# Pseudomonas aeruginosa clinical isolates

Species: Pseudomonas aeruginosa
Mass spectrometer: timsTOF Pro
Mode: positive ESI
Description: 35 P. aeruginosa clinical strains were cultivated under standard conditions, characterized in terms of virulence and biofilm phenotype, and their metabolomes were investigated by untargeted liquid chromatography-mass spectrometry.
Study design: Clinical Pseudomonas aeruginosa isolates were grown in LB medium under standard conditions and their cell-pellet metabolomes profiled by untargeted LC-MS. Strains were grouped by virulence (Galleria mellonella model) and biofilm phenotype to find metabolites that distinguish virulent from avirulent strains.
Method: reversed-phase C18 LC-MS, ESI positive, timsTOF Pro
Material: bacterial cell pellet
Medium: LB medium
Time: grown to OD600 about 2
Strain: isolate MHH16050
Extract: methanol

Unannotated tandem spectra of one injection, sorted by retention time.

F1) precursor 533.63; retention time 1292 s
86.62 71; 91.46 109; 121.30 47; 144.99 49; 158.95 56;
183.98 55; 192.88 58; 218.88 49; 221.89 82; 224.70 51;
233.87 55; 247.88 47; 263.93 53; 304.06 71; 318.12 76;
370.54 49; 375.56 55; 444.30 60; 533.63 999; 533.69 55;
533.72 135; 533.76 49

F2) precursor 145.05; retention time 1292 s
63.65 999; 104.32 181; 122.19 301; 132.12 704

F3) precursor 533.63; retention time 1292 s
65.68 97; 129.13 77; 134.24 157; 158.95 85; 160.99 88;
197.95 102; 200.76 77; 202.88 102; 207.90 94; 237.90 94;
308.10 100; 378.60 88; 402.82 88; 447.20 85; 461.43 94;
524.70 97; 531.62 125; 533.51 94; 533.59 105; 533.63 999;
533.67 83; 533.72 137

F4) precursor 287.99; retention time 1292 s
69.74 81; 88.53 88; 103.43 70; 104.42 112; 130.23 70;
131.22 79; 143.13 74; 144.12 38; 146.12 175; 147.12 182;
173.96 85; 174.97 231; 175.03 79; 176.96 56; 183.95 70;
187.92 270; 197.94 83; 232.84 144; 287.91 65; 287.99 999

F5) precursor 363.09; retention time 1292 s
57.84 20; 91.46 999; 156.95 21; 158.95 521; 226.71 194

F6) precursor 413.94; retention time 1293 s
59.81 87; 67.74 70; 84.63 49; 97.42 46; 101.46 46;
103.45 78; 112.38 87; 137.26 82; 160.01 46; 160.99 68;
166.01 65; 170.93 53; 182.98 55; 188.86 127; 208.68 68;
367.37 127; 369.54 53; 384.55 80; 398.67 68; 413.89 57;
413.93 999; 414.01 51

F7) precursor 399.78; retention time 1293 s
69.72 110; 81.59 210; 94.48 80; 98.53 90; 101.47 147;
109.38 117; 123.28 137; 146.16 77; 154.08 80; 164.06 90;
165.07 237; 178.05 87; 181.97 77; 199.95 110; 200.99 94;
208.92 87; 286.84 80; 369.41 107; 399.62 90; 399.75 90;
399.78 999; 399.87 84

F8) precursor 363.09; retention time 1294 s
91.46 999; 93.45 25; 158.95 336; 226.71 117

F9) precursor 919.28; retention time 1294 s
91.45 137; 107.29 90; 158.95 208; 162.02 65; 174.84 78;
193.90 76; 224.69 98; 226.71 999; 238.70 63; 290.95 78;
292.74 89; 306.74 72; 363.09 154; 363.12 71; 431.72 101;
500.62 148; 537.70 63; 569.78 78; 639.19 74; 708.86 98;
778.77 101; 848.10 63

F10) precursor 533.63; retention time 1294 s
91.46 146; 133.13 95; 143.02 55; 156.95 57; 158.95 57;
171.03 53; 172.03 70; 173.97 85; 176.04 68; 190.85 70;
244.81 57; 250.87 66; 278.97 53; 329.01 53; 361.43 72;
388.67 57; 439.23 53; 492.87 55; 520.30 68; 533.53 55;
533.58 61; 533.63 999

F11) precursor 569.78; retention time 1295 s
91.46 604; 101.46 45; 156.96 51; 158.95 146; 159.95 50;
164.87 32; 197.90 49; 198.95 34; 224.70 105; 226.71 999;
226.78 33; 227.71 46; 228.90 35; 269.98 33; 278.89 31;
292.74 80; 294.75 88; 295.76 50; 302.03 31; 331.28 39;
568.26 46; 569.44 74

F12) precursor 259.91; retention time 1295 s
65.68 109; 105.39 41; 116.32 84; 117.32 31; 118.32 86;
129.23 29; 132.23 129; 133.20 74; 143.19 41; 146.12 303;
147.12 277; 166.07 57; 167.02 69; 170.96 57; 174.97 196;
187.92 164; 242.80 59; 259.91 999

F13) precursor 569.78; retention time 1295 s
69.74 23; 91.46 577; 98.51 30; 134.24 47; 144.16 26;
158.95 325; 172.03 39; 174.04 23; 211.92 37; 224.70 121;
226.71 999; 227.71 30; 239.87 27; 253.94 27; 291.00 25;
292.74 56; 294.75 91; 361.07 31; 362.47 35; 394.44 30;
567.78 35; 569.45 52

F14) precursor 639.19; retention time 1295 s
81.51 60; 91.46 717; 101.47 66; 123.26 38; 134.24 50;
156.95 137; 158.95 339; 159.95 46; 171.02 36; 195.94 49;
224.70 62; 226.71 999; 230.94 40; 247.88 41; 282.68 36;
292.74 109; 361.07 42; 363.09 92; 500.89 41; 592.89 36;
636.87 45; 638.94 68

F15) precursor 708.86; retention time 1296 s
91.46 882; 156.95 235; 158.95 148; 162.02 44; 220.78 42;
222.89 42; 224.70 206; 226.71 999; 227.71 93; 230.68 37;
232.64 49; 264.93 37; 292.74 332; 294.75 61; 361.07 39;
363.09 142; 429.68 47; 430.08 41; 642.62 43; 706.52 38;
706.60 51; 708.69 92

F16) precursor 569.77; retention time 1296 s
91.46 359; 96.52 24; 118.32 22; 156.95 25; 158.95 189;
224.70 79; 226.71 999; 227.71 25; 269.98 21; 292.74 27;
569.45 49

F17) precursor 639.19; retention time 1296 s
58.83 39; 91.46 674; 133.13 37; 156.95 147; 158.95 228;
160.94 34; 166.07 33; 170.85 36; 184.75 38; 185.99 35;
224.70 99; 226.71 999; 227.71 39; 254.87 41; 292.74 82;
293.81 36; 294.75 34; 637.20 39; 637.43 37; 638.94 107;
639.07 47; 639.26 40

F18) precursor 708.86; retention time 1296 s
45.90 32; 91.46 661; 108.30 28; 113.25 28; 133.23 47;
145.00 39; 156.95 153; 158.95 57; 160.09 35; 189.99 27;
196.94 44; 224.80 26; 226.71 999; 227.71 89; 292.74 85;
294.75 88; 298.84 39; 361.06 54; 363.10 70; 364.10 26;
676.62 27; 708.69 32

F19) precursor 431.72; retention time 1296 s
60.79 33; 91.46 999; 101.46 153; 156.95 27; 158.95 894;
226.71 652; 430.11 84; 432.07 35

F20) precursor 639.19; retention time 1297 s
70.73 30; 91.46 409; 121.34 23; 156.95 103; 158.95 302;
162.02 32; 163.96 31; 183.98 21; 207.90 26; 217.97 26;
224.70 63; 225.91 27; 226.71 999; 227.71 29; 237.90 25;
292.74 56; 294.75 27; 332.94 25; 355.33 27; 363.08 22;
638.94 35; 639.26 24

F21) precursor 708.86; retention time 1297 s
91.46 468; 133.23 35; 145.00 34; 156.95 165; 158.95 86;
161.10 35; 200.96 36; 224.70 118; 225.91 36; 226.71 999;
227.71 66; 292.74 101; 294.75 69; 360.38 30; 363.10 54;
370.21 32; 392.74 36; 431.72 102; 505.08 42; 647.10 30;
706.61 36; 708.68 41

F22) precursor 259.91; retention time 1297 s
65.68 54; 95.53 41; 119.16 23; 130.23 28; 141.15 29;
142.15 43; 146.12 285; 147.12 137; 147.13 129; 148.12 29;
168.02 66; 173.97 21; 174.97 121; 175.97 29; 187.92 26;
189.94 57; 230.84 48; 259.91 999

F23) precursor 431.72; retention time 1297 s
91.46 999; 101.46 192; 133.13 24; 156.95 82; 158.95 969;
159.95 31; 226.71 698; 227.71 42; 282.47 23; 430.11 75;
432.07 29

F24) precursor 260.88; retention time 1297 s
63.65 202; 78.63 103; 93.52 175; 115.34 175; 119.32 184;
129.23 197; 145.12 211; 146.12 282; 147.12 699; 147.16 130;
148.12 121; 158.05 108; 163.08 112; 173.96 255; 174.97 179;
175.03 108; 187.92 220; 200.92 72; 205.92 108; 260.88 999;
260.92 269; 261.13 76

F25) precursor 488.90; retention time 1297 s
63.71 67; 81.51 248; 81.58 91; 91.46 349; 108.38 46;
122.28 84; 128.24 50; 130.15 50; 150.13 60; 158.08 81;
158.95 46; 165.06 60; 197.79 43; 214.68 38; 216.69 258;
226.71 230; 276.95 45; 284.95 48; 309.03 52; 386.63 43;
488.87 69; 488.90 999

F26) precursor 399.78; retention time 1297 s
59.82 110; 81.59 234; 97.42 60; 106.42 66; 108.38 76;
123.26 71; 148.97 76; 183.98 64; 193.95 92; 203.89 60;
382.58 71; 399.78 999

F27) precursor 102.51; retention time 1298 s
46.93 22; 57.84 32; 58.83 264; 59.82 552; 60.81 43;
60.81 26; 72.72 38; 74.72 135; 102.43 19; 102.51 999

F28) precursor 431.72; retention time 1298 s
59.82 54; 91.45 999; 92.45 26; 101.46 111; 123.26 26;
158.95 682; 159.95 21; 160.99 29; 162.96 21; 170.89 36;
176.84 20; 226.71 352; 226.78 21; 227.71 35; 347.76 23;
388.56 23; 430.10 114

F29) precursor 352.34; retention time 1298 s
59.82 74; 71.74 66; 81.51 621; 81.58 999; 91.45 414;
94.48 72; 108.38 272; 122.28 92; 136.20 166; 149.06 68;
150.13 280; 155.14 66; 156.95 96; 164.06 66; 164.87 70;
165.06 334; 193.94 366; 209.90 78; 210.90 90; 223.90 82;
326.23 68; 352.39 126

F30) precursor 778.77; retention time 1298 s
57.84 69; 81.58 72; 91.46 519; 95.53 72; 109.43 70;
115.32 72; 156.95 158; 158.95 999; 184.85 81; 194.83 72;
224.70 65; 226.71 454; 227.71 140; 292.74 77; 363.09 319;
431.72 470; 432.73 62; 500.61 250; 569.78 134; 768.44 79;
778.41 77; 778.53 67

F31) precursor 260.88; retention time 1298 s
94.52 80; 104.42 163; 105.40 56; 119.32 174; 129.22 62;
130.23 71; 133.20 195; 142.15 53; 146.12 999; 146.91 71;
147.12 360; 148.12 92; 155.11 65; 174.97 334; 187.92 124;
205.93 65; 215.73 59; 260.88 709; 260.91 154

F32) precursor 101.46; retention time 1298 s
58.83 34; 59.82 999; 60.81 23; 60.81 57; 72.72 57;
74.72 108; 101.46 44

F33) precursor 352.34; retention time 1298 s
81.51 457; 81.58 999; 91.46 276; 94.48 203; 108.37 79;
109.38 73; 123.28 66; 150.13 197; 155.09 75; 158.95 151;
161.07 77; 165.07 183; 172.03 117; 179.98 75; 191.94 105;
193.94 723; 194.94 137; 198.94 70; 209.89 89; 209.91 73;
217.69 66; 223.91 70

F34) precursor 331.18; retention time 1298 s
99.40 88; 106.42 111; 135.24 170; 157.08 114; 158.09 100;
171.02 62; 194.84 53; 258.90 103; 259.88 70; 331.18 999

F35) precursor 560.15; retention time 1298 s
81.52 69; 89.56 82; 91.46 232; 133.23 70; 151.01 52;
157.09 52; 158.95 146; 199.96 46; 216.69 325; 218.68 77;
226.70 311; 227.71 77; 231.96 46; 236.89 48; 237.90 69;
238.89 51; 266.74 49; 294.75 53; 294.97 58; 336.93 49;
558.16 61; 560.15 999

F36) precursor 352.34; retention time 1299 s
81.51 236; 81.58 999; 91.46 253; 94.48 165; 95.48 69;
101.45 36; 108.37 43; 109.38 32; 122.28 44; 150.13 180;
156.95 96; 158.95 40; 164.06 36; 165.07 176; 166.07 60;
192.92 29; 192.94 33; 193.95 576; 194.95 56; 209.89 44;
214.69 38; 226.70 32

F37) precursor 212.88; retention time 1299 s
81.51 27; 118.32 46; 119.32 60; 129.24 33; 141.15 31;
142.98 24; 143.15 44; 155.07 219; 168.01 107; 169.01 678;
170.01 550; 171.01 60; 197.90 185; 199.87 19; 212.88 999

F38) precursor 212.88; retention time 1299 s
115.33 139; 116.33 25; 118.32 32; 130.23 36; 142.15 59;
143.15 68; 143.74 25; 144.15 72; 145.15 59; 154.07 41;
168.01 96; 169.01 861; 170.01 359; 197.90 399; 198.90 180;
212.74 21; 212.88 999; 213.26 24

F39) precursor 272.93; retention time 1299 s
81.52 86; 82.61 121; 89.53 131; 99.46 102; 111.43 93;
146.12 109; 147.12 137; 159.05 278; 172.00 61; 173.00 156;
173.02 64; 174.97 70; 214.77 109; 272.93 999; 272.97 115

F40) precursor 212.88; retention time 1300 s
93.53 36; 102.43 73; 112.35 25; 118.32 41; 128.23 32;
144.05 25; 144.14 49; 144.15 122; 155.07 136; 156.06 33;
168.01 35; 169.01 398; 169.51 35; 170.01 388; 170.98 26;
171.01 187; 180.97 22; 197.90 308; 198.96 22; 212.88 999

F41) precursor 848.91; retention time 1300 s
91.46 368; 107.30 66; 156.95 80; 158.95 324; 166.06 51;
174.86 50; 175.97 76; 224.70 73; 226.71 999; 244.67 53;
265.72 51; 292.73 50; 363.09 77; 364.14 53; 431.72 312;
432.74 50; 500.61 103; 503.80 49; 569.78 190; 708.86 86;
776.71 54; 847.07 49

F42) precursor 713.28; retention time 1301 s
73.68 24; 91.46 48; 101.47 21; 135.13 19; 158.95 22;
162.02 19; 162.91 19; 172.03 23; 206.82 22; 209.90 21;
226.70 33; 226.83 27; 242.67 28; 292.74 32; 434.89 25;
574.89 19; 690.02 19; 712.97 19; 713.09 24; 713.21 23;
713.28 999; 713.61 78

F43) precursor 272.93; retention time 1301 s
60.83 97; 63.70 84; 81.51 76; 97.44 117; 120.29 93;
144.12 106; 146.12 106; 159.05 56; 171.99 65; 174.97 168;
218.94 65; 224.87 104; 272.93 999; 272.99 45

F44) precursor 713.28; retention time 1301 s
91.46 26; 95.53 20; 101.46 23; 111.43 20; 133.13 21;
156.95 23; 174.03 21; 184.85 40; 216.69 30; 223.82 21;
224.80 22; 226.71 58; 242.66 20; 244.81 27; 272.90 24;
299.90 20; 357.20 24; 690.02 22; 711.68 23; 713.05 30;
713.28 999; 713.61 57

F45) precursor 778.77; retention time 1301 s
65.68 47; 87.42 44; 91.45 416; 135.13 65; 156.95 280;
158.95 114; 183.04 46; 184.75 41; 194.83 135; 210.77 42;
226.71 999; 226.79 66; 227.71 43; 250.91 41; 292.74 205;
294.76 60; 363.09 177; 368.49 43; 431.72 135; 778.59 45;
778.66 74; 778.98 46

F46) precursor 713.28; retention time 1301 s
91.46 25; 93.53 13; 97.35 16; 97.53 18; 101.46 23;
107.30 18; 156.95 21; 158.95 45; 161.98 15; 162.10 13;
212.80 16; 226.70 108; 232.64 13; 242.67 28; 292.74 27;
359.39 13; 419.54 13; 437.75 14; 711.51 23; 713.10 18;
713.28 999; 713.61 100

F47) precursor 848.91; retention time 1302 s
91.46 901; 130.16 64; 156.95 197; 158.94 57; 158.95 63;
162.02 63; 162.07 60; 183.98 61; 224.69 75; 226.71 999;
226.73 67; 292.74 193; 294.75 72; 361.07 79; 363.10 379;
364.10 55; 419.55 60; 431.71 118; 431.73 86; 433.75 57;
498.57 61; 812.96 64

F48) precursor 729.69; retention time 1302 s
81.51 226; 91.46 705; 101.47 249; 123.26 173; 160.99 140;
184.76 207; 190.95 147; 197.95 147; 200.82 230; 212.88 136;
224.69 151; 226.71 241; 227.71 155; 233.84 147; 370.24 155;
394.62 173; 394.73 215; 727.46 158; 728.01 332; 729.69 999;
730.05 253; 730.08 211

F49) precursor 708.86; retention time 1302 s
73.68 142; 91.46 389; 149.09 33; 156.95 195; 158.95 235;
206.83 63; 222.82 50; 224.70 47; 226.71 999; 227.71 48;
228.71 61; 274.85 32; 280.83 97; 282.84 43; 292.74 141;
294.75 37; 355.18 132; 356.19 55; 363.09 179; 372.34 47;
429.87 54; 706.62 51

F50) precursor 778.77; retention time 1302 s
69.74 87; 81.63 78; 91.46 736; 101.46 93; 109.28 104;
156.95 206; 158.95 929; 178.89 132; 194.83 136; 200.76 83;
226.71 999; 292.74 98; 363.09 543; 431.71 600; 432.73 115;
500.61 316; 501.64 106; 569.77 102; 677.56 81; 726.97 81;
778.41 87; 778.67 78

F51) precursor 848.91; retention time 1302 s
91.46 999; 129.13 48; 156.95 99; 158.95 215; 159.93 41;
179.86 40; 200.76 40; 226.71 719; 288.90 38; 292.74 133;
294.76 85; 296.73 42; 298.74 40; 310.77 46; 363.09 240;
429.68 56; 431.72 207; 453.98 53; 490.43 48; 569.77 48;
623.37 48; 847.08 40

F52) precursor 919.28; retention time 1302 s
65.68 97; 71.74 65; 91.46 999; 105.43 55; 143.02 55;
156.95 519; 158.95 168; 162.02 89; 163.97 74; 175.97 79;
216.69 86; 224.70 71; 226.71 863; 227.71 59; 240.89 63;
270.99 55; 292.74 66; 363.09 248; 431.72 117; 500.62 79;
758.15 66; 848.57 60

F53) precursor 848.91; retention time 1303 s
91.46 999; 92.45 73; 107.30 59; 109.32 87; 156.95 396;
158.95 505; 162.90 69; 180.80 77; 187.86 57; 224.70 182;
226.71 943; 227.71 85; 292.74 87; 294.75 101; 361.14 85;
363.09 309; 364.11 91; 431.72 331; 500.61 95; 636.07 59;
736.54 75; 753.61 63

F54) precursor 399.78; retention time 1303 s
78.60 59; 81.58 146; 94.48 73; 117.33 63; 156.95 102;
158.95 102; 183.01 47; 193.95 31; 196.80 63; 209.90 83;
270.85 39; 272.83 98; 287.75 43; 294.96 39; 315.06 81;
325.21 51; 370.36 67; 399.73 31; 399.74 43; 399.78 999

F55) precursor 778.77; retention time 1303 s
69.74 43; 91.46 557; 107.29 46; 146.16 43; 156.95 108;
158.95 142; 166.86 42; 178.89 41; 180.88 43; 194.83 47;
195.78 44; 224.70 62; 226.71 999; 227.71 52; 234.64 67;
292.74 67; 294.75 55; 294.76 73; 361.07 101; 363.09 135;
431.72 111; 778.41 51

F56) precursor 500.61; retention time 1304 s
59.81 54; 81.51 39; 91.46 758; 134.23 35; 134.24 43;
135.24 41; 156.95 85; 157.95 29; 158.95 990; 160.09 31;
160.94 43; 224.70 32; 226.71 999; 227.71 75; 231.85 33;
283.96 39; 294.75 35; 315.15 34; 430.13 43; 455.51 32;
471.67 33; 498.51 44

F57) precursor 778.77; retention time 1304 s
85.44 59; 91.46 729; 156.95 64; 158.95 695; 162.02 59;
164.94 86; 173.99 67; 197.95 62; 224.70 99; 226.71 999;
227.71 102; 252.71 61; 363.09 482; 364.10 68; 430.07 70;
431.72 312; 432.73 77; 500.61 129; 569.79 100; 706.78 74;
741.35 59; 778.41 61

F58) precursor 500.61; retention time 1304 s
57.84 43; 67.69 30; 89.56 29; 91.46 999; 92.45 48;
93.44 33; 137.13 33; 156.95 76; 158.95 662; 159.95 46;
166.06 29; 186.99 29; 200.95 32; 226.71 779; 226.75 30;
226.79 25; 227.70 48; 233.87 26; 293.74 30; 316.19 25;
329.06 36; 499.09 24

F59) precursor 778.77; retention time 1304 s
81.52 58; 91.46 999; 156.95 120; 158.95 278; 163.01 43;
164.87 45; 164.94 60; 174.03 45; 175.97 49; 178.89 74;
180.84 48; 191.84 55; 194.83 65; 224.70 50; 226.71 962;
234.64 42; 262.84 43; 292.75 92; 294.75 125; 363.10 138;
431.72 56; 729.99 44

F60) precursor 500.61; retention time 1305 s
89.56 36; 91.46 944; 156.95 41; 158.95 999; 159.95 28;
161.00 37; 204.89 35; 215.95 44; 226.71 992; 227.71 58;
227.93 28; 229.58 28; 248.89 45; 289.99 27; 292.74 29;
294.76 56; 358.39 31; 370.57 40; 444.22 28; 499.03 56;
499.06 36; 499.09 31
